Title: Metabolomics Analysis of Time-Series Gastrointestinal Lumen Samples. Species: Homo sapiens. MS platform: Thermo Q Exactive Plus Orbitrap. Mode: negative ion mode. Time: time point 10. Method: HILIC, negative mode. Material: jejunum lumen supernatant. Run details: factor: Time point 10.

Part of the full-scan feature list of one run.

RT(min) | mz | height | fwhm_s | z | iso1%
5.16 | 100.9320 | 6.4e5 | 4 | - | -
5.16 | 132.8662 | 5.3e5 | 1 | - | -
5.17 | 225.0684 | 1.6e5 | 2 | 2 | 17
5.17 | 504.3316 | 3.6e5 | 4 | 1 | 32
5.18 | 112.9840 | 2.8e5 | 3 | - | -
5.18 | 236.0553 | 2.4e5 | 12 | - | -
5.18 | 631.3837 | 9.5e4 | 2 | 1 | 37
5.18 | 358.1318 | 9.0e4 | 3 | - | -
5.18 | 132.8662 | 6.8e5 | 3 | - | -
5.18 | 253.0636 | 1.6e5 | 2 | 2 | 19
5.18 | 505.3154 | 9.0e4 | 3 | 1 | 19
5.19 | 115.9191 | 2.4e5 | 11 | - | -
5.19 | 61.9868 | 1.6e5 | 5 | - | -
5.19 | 115.0192 | 1.1e5 | 16 | - | -
5.19 | 316.1339 | 8.8e4 | 3 | 2 | 41
5.20 | 281.0867 | 2.6e5 | 6 | - | -
5.21 | 323.6210 | 3.3e5 | 2 | 2 | 30
5.21 | 112.9840 | 2.6e5 | 2 | - | -
5.21 | 140.9844 | 9.1e4 | 4 | - | -
5.22 | 115.0133 | 1.0e5 | 3 | - | -
5.22 | 158.0192 | 8.5e4 | 3 | - | -
5.22 | 169.8324 | 2.1e5 | 3 | - | -
5.22 | 171.8300 | 1.2e5 | 3 | - | -
5.22 | 124.0678 | 1.0e5 | 2 | - | -
5.22 | 201.0251 | 8.5e4 | 4 | - | -
5.23 | 100.9320 | 6.0e5 | 1 | - | -
5.23 | 167.8352 | 2.0e5 | 3 | - | -
5.23 | 197.8065 | 1.2e5 | 2 | - | -
5.23 | 499.2703 | 1.1e5 | 3 | - | -
5.23 | 195.8095 | 1.0e5 | 2 | - | -
5.23 | 225.0685 | 2.3e5 | 2 | 2 | 18
5.24 | 134.8635 | 5.5e5 | 21 | - | -
5.24 | 136.8615 | 2.2e5 | 21 | - | -
5.24 | 390.2384 | 2.0e5 | 3 | 1 | 24
5.24 | 377.1340 | 1.8e5 | 3 | - | -
5.24 | 232.0581 | 1.7e5 | 7 | 2 | 22
5.24 | 494.2570 | 1.4e5 | 2 | 1 | 22
5.24 | 224.5623 | 2.6e5 | 3 | - | -
5.24 | 65.0129 | 2.5e5 | 9 | - | -
5.25 | 116.9269 | 1.7e5 | 20 | - | -
